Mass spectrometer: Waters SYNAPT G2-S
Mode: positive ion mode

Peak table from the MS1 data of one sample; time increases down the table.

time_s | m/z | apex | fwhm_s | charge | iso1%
607 | 570.457 | 3.0e2 | 38 | - | -
608 | 538.361 | 4.0e2 | 17 | - | -
608 | 795.603 | 3.2e2 | 22 | - | -
608 | 843.713 | 3.0e2 | 14 | - | -
609 | 846.699 | 5.3e2 | 19 | - | -
609 | 402.356 | 4.9e2 | 23 | - | -
609 | 703.493 | 3.9e2 | 8 | - | -
609 | 903.735 | 3.0e2 | 19 | - | -
610 | 338.342 | 2.3e3 | 3 | - | -
610 | 793.595 | 9.7e2 | 14 | - | -
610 | 824.762 | 6.5e2 | 4 | - | -
610 | 776.536 | 5.4e2 | 22 | 1 | 72
610 | 495.355 | 4.1e2 | 20 | - | -
610 | 814.568 | 3.8e2 | 16 | - | -
611 | 827.708 | 4.3e2 | 46 | - | -
611 | 820.563 | 3.6e2 | 20 | - | -
611 | 734.537 | 3.5e2 | 40 | - | -
611 | 598.491 | 3.3e2 | 9 | - | -
611 | 457.233 | 3.0e2 | 14 | - | -
612 | 577.446 | 2.3e3 | 9 | 2 | 51
612 | 717.509 | 4.3e2 | 23 | - | -
612 | 731.514 | 3.2e2 | 9 | - | -
612 | 283.177 | 3.1e2 | 13 | - | -
613 | 747.537 | 1.4e3 | 4 | 1 | 46
613 | 351.142 | 3.9e2 | 33 | - | -
613 | 273.168 | 3.8e2 | 11 | - | -
613 | 568.933 | 3.8e2 | 8 | 2 | 91
613 | 864.683 | 3.5e2 | 23 | - | -
613 | 871.729 | 3.5e2 | 12 | - | -
613 | 806.606 | 3.3e2 | 11 | - | -
615 | 725.520 | 2.1e3 | 4 | - | -
615 | 726.534 | 9.3e2 | 13 | 1 | 45
615 | 897.728 | 6.3e2 | 5 | - | -
615 | 523.471 | 5.8e2 | 7 | - | -
615 | 810.760 | 5.5e2 | 6 | - | -
615 | 539.379 | 4.4e2 | 20 | - | -
615 | 857.687 | 4.2e2 | 10 | - | -
615 | 787.680 | 3.9e2 | 10 | - | -
615 | 830.671 | 3.8e2 | 16 | - | -
615 | 701.532 | 3.6e2 | 15 | - | -
615 | 414.268 | 3.5e2 | 19 | - | -
615 | 173.079 | 3.4e2 | 52 | - | -
615 | 601.445 | 3.2e2 | 22 | - | -
615 | 512.381 | 3.2e2 | 21 | - | -
615 | 901.808 | 3.1e2 | 10 | - | -
616 | 703.507 | 3.7e3 | 5 | 2 | 70
616 | 466.533 | 7.9e2 | 4 | - | -
616 | 621.363 | 5.3e2 | 11 | - | -
616 | 848.773 | 4.4e2 | 14 | 1 | 79
617 | 681.494 | 4.2e3 | 4 | 2 | 65
617 | 705.511 | 4.5e2 | 7 | - | -
617 | 771.568 | 3.0e2 | 13 | - | -
618 | 794.590 | 3.1e2 | 14 | - | -
619 | 659.480 | 5.1e3 | 4 | 2 | 82
619 | 215.128 | 3.4e2 | 6 | - | -
619 | 899.780 | 3.1e2 | 27 | - | -
619 | 827.646 | 3.0e2 | 35 | - | -
620 | 637.467 | 6.3e3 | 4 | 2 | 68
620 | 420.344 | 1.3e3 | 4 | 1 | 24
620 | 789.635 | 4.6e2 | 29 | - | -
620 | 507.368 | 4.4e2 | 9 | - | -
621 | 615.454 | 6.7e3 | 4 | 2 | 70
621 | 871.720 | 8.4e2 | 6 | - | -
621 | 523.341 | 6.4e2 | 8 | - | -
621 | 460.273 | 4.1e2 | 12 | - | -
621 | 870.729 | 3.7e2 | 6 | - | -
622 | 593.441 | 7.5e3 | 4 | 2 | 56
622 | 585.429 | 6.9e2 | 4 | - | -
622 | 199.180 | 4.2e2 | 58 | - | -
622 | 856.729 | 3.4e2 | 25 | - | -
623 | 571.428 | 6.7e3 | 4 | 2 | 54
623 | 793.594 | 7.6e2 | 27 | - | -
623 | 419.315 | 7.6e2 | 16 | - | -
623 | 563.415 | 6.9e2 | 4 | - | -
623 | 776.539 | 4.5e2 | 23 | - | -
623 | 504.438 | 3.8e2 | 9 | - | -
623 | 919.695 | 3.5e2 | 27 | - | -
623 | 801.643 | 3.4e2 | 27 | - | -
624 | 549.415 | 5.3e3 | 4 | 2 | 57
624 | 1046.757 | 5.5e2 | 7 | 1 | 93
624 | 817.676 | 4.8e2 | 20 | - | -
624 | 649.411 | 4.1e2 | 19 | - | -
624 | 875.575 | 4.0e2 | 8 | - | -
624 | 793.606 | 3.7e2 | 11 | - | -
624 | 952.724 | 3.4e2 | 26 | - | -
624 | 485.307 | 3.2e2 | 7 | - | -
624 | 872.713 | 3.1e2 | 15 | - | -
625 | 527.402 | 4.1e3 | 4 | 2 | 51
625 | 606.467 | 2.1e3 | 9 | 2 | 77
625 | 843.684 | 8.3e2 | 23 | - | -
625 | 876.600 | 7.8e2 | 4 | - | -
626 | 612.557 | 1.2e3 | 6 | 1 | 62
626 | 587.547 | 6.5e2 | 6 | 1 | 33
626 | 597.952 | 4.8e2 | 6 | 2 | 38
626 | 848.776 | 3.8e2 | 12 | - | -
626 | 790.644 | 3.1e2 | 17 | - | -
627 | 505.389 | 2.6e3 | 4 | - | -
627 | 496.876 | 2.0e3 | 4 | 2 | 70
627 | 992.743 | 1.3e3 | 4 | - | -
627 | 859.607 | 1.3e3 | 14 | - | -
